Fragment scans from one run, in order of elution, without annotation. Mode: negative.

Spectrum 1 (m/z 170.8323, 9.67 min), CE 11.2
strong (>30%): 104.994 170.834
medium (5-30%): 127.013 136.858 138.853 154.948
weak (<5%): 121.005

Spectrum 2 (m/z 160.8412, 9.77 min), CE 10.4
strong (>30%): 160.842
medium (5-30%): 114.997 118.030 143.850

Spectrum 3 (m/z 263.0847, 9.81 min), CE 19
strong (>30%): 132.020 133.029 160.076 206.028
medium (5-30%): 105.033 107.045 112.976 120.018 134.021 134.035 137.007 156.995 162.094 163.003 163.022 163.092 164.000 165.001 165.035 166.031 172.038 172.065 174.025 175.001 202.985 204.981 205.993 206.999 214.995 216.949 216.980 230.105 243.004 245.818 246.983 263.083

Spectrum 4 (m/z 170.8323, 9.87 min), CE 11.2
strong (>30%): 104.996 142.994 144.042 170.829
medium (5-30%): 105.019 119.008 120.992 127.029 132.972 134.865 136.862 136.915

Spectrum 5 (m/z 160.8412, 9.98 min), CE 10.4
strong (>30%): 160.844
medium (5-30%): 118.030 118.974

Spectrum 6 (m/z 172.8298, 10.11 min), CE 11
strong (>30%): 172.832
medium (5-30%): 110.989 130.964 132.987 142.995 144.013
weak (<5%): 102.969

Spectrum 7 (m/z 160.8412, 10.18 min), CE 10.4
strong (>30%): 160.843
medium (5-30%): 118.029 118.990 119.012 121.011 145.015
weak (<5%): 118.045

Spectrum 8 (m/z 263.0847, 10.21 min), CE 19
strong (>30%): 101.983 105.025 106.042 120.047 127.052 128.037 128.055 128.982 133.027 145.041 145.061 146.063 160.065 174.027 174.064 178.990 186.036 188.018 203.084 206.008 206.025 216.998
medium (5-30%): 106.027 109.036 120.029 128.994 133.003 144.044 160.086 163.003 172.037 173.053 186.085 194.081 196.995 222.998

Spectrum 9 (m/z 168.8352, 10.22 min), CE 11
strong (>30%): 125.024 134.866 168.836
medium (5-30%): 125.000 132.867 136.862 142.978 154.021

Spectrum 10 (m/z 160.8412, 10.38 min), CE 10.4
strong (>30%): 160.841
medium (5-30%): 121.720 121.793
weak (<5%): 117.000

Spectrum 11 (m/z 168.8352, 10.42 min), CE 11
strong (>30%): 123.999 124.014 124.997 125.026 132.866 134.850 150.994
medium (5-30%): 120.990 136.866

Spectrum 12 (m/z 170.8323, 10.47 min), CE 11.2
strong (>30%): 127.028 170.830
medium (5-30%): 100.990 130.032 134.837 134.859 136.863 136.935 137.852
weak (<5%): 127.054

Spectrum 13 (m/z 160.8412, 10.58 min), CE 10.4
strong (>30%): 134.962 160.841
medium (5-30%): 107.001 118.021 118.030 134.074 140.941 142.977

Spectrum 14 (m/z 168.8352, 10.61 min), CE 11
strong (>30%): 134.845 134.866 136.862 168.835
medium (5-30%): 103.019 104.993 107.013 125.000 125.025 130.986 132.863 136.846 142.990

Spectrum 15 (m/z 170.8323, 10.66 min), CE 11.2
strong (>30%): 120.991 136.857 170.829
medium (5-30%): 128.031 134.864

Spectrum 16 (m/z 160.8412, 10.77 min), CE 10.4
strong (>30%): 118.030 160.842
medium (5-30%): 119.016 119.990 142.982
weak (<5%): 110.003 147.894

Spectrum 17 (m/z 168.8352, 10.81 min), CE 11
strong (>30%): 125.007 125.027 132.869 134.858 168.838
medium (5-30%): 104.003 120.968 124.005 127.032 136.838 142.978 144.992 148.998

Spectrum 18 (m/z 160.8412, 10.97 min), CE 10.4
strong (>30%): 160.841
medium (5-30%): 118.018 118.030 142.970

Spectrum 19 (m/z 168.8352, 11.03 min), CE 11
strong (>30%): 104.995 114.017 123.994 125.024 132.861 134.845 134.866 168.837
medium (5-30%): 129.000 133.072 136.864 141.119 152.023

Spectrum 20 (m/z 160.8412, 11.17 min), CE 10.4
strong (>30%): 118.028 160.839
medium (5-30%): 119.010 119.077

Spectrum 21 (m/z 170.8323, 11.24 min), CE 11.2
strong (>30%): 101.979 104.997 127.017 136.850 136.938 142.995 170.833
medium (5-30%): 111.008 118.974 134.865 136.833 144.042 152.996
weak (<5%): 138.845

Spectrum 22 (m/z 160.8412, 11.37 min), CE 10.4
strong (>30%): 118.030 160.842
medium (5-30%): 116.015 118.007 119.027 123.003 142.995 143.024 145.000
weak (<5%): 123.018 143.053

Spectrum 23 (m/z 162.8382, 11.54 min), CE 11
strong (>30%): 120.013 147.024 162.840
medium (5-30%): 108.026 109.006 119.012 119.910

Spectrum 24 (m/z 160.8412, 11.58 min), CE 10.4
strong (>30%): 117.004 118.015 118.028 160.839
medium (5-30%): 108.021 114.972 142.989

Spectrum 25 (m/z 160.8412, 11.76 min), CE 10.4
strong (>30%): 115.030 118.030 120.988 129.010 134.030 160.841
medium (5-30%): 106.031 118.007 118.902 119.039 122.010 129.034 142.982 143.003 144.865

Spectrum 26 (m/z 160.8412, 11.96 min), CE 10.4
strong (>30%): 119.017 142.993 160.842
medium (5-30%): 116.992 118.026

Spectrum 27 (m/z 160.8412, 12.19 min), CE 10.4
strong (>30%): 106.050 118.030 119.012 120.971 122.987 140.995 160.839
medium (5-30%): 119.028 142.996 145.890 154.172

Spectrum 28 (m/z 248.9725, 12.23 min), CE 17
strong (>30%): 248.971
medium (5-30%): 116.996 120.990 152.982 161.023 163.003 163.110 166.993 178.990 180.985 190.955 205.049 209.008 210.960 222.007 228.959 228.995
weak (<5%): 118.977 120.966 132.991 134.020 136.992 138.969 144.984 146.046 163.030 164.840 182.962 184.964 190.989 201.001 202.995 211.016 220.968 230.987 231.002

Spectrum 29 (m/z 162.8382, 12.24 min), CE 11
strong (>30%): 119.013 120.938 121.003 162.840
medium (5-30%): 119.051 137.021 142.986 146.990

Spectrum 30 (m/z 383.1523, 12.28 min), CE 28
strong (>30%): 383.152
medium (5-30%): 100.995 105.015 120.992 131.014 166.995 167.975 171.007 193.009 200.996 231.006 238.995 240.987 241.995 254.986 256.971 283.022 321.281 328.032 344.911 348.224 353.121 355.156
weak (<5%): 109.060 132.991 150.991 219.996 234.967 258.999 276.964 279.968 306.982 347.220 349.241 355.093 355.132

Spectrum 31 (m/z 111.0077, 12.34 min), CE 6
strong (>30%): 111.007
medium (5-30%): 110.956 110.979
weak (<5%): 111.121

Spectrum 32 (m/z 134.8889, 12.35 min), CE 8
strong (>30%): 134.888
medium (5-30%): 100.923 101.934 106.031 108.021 118.900

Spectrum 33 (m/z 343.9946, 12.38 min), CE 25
strong (>30%): 128.995 156.982 169.961 184.992 200.972 212.006 212.026 213.030 227.977 256.015
medium (5-30%): 107.040 107.055 108.947 140.953 141.956 153.944 156.949 156.962 168.012 178.990 183.973 183.990 185.949 226.978 227.942 228.971 245.005 256.041 256.994 257.024 274.881 300.006 301.008 301.216 318.926 325.034

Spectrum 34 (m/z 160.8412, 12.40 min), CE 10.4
strong (>30%): 118.015 118.030 160.842
medium (5-30%): 143.015

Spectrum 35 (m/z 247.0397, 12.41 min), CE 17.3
strong (>30%): 111.010 124.029 125.056 128.990 142.949 174.055 181.012 190.000 192.966 197.000 197.908 200.000 200.983 210.980 226.990 228.990
medium (5-30%): 110.048 164.980 178.970 178.994 193.141 206.088 208.952 212.957 226.960 228.917

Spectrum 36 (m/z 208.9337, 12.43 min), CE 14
strong (>30%): 116.984 132.035 136.920 140.984 148.981 152.027 154.947
medium (5-30%): 104.039 121.061 130.987 156.131 156.939 165.054 171.003 174.946 181.073 192.933 192.956
weak (<5%): 145.004 171.833

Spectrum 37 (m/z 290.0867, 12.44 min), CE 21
strong (>30%): 138.030 138.051 164.062 164.977 183.009 186.997 188.997 193.035 207.008 216.898 222.982 232.918 234.919 235.886 236.877 243.835 244.990 247.024 249.187 250.973 254.009 270.987 271.888 274.836 274.876
medium (5-30%): 112.039 125.023 165.007 184.983 190.994 193.135 214.920 221.129 228.974 236.921 254.914

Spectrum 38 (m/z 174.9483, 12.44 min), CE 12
strong (>30%): 136.936 137.916 137.935 138.932 154.945
medium (5-30%): 101.004 119.017 132.987 134.987 148.005 156.194 156.936 156.984 157.900

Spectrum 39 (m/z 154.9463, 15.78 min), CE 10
strong (>30%): 136.934 138.930 154.948
medium (5-30%): 137.932
weak (<5%): 136.980 136.996 139.922

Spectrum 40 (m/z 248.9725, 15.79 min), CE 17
strong (>30%): 248.973
medium (5-30%): 162.999 228.985
weak (<5%): 120.973 130.013 147.007 154.921 166.989 173.004 179.111 188.998 196.907 197.947 198.898 198.949 200.952 210.999 222.960 228.902 230.928 230.970 232.895 232.916 234.877 234.914

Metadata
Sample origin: Homo sapiens
Instrument: Agilent 6550 QTOF
Preparation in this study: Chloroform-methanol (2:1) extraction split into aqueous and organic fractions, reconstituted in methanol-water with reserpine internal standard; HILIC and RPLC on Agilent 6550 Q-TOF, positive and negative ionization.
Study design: Case-control metabolomics of follicular fluid from women undergoing IVF, comparing women with unexplained infertility to controls whose male partners had abnormal semen parameters. Samples were analysed by HILIC and reversed-phase LC-MS/MS in positive and negative modes.
Material: follicular fluid
Method: HILIC negative mode
Clinical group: unexplained infertility
This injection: sample source: Follicular fluid
Project: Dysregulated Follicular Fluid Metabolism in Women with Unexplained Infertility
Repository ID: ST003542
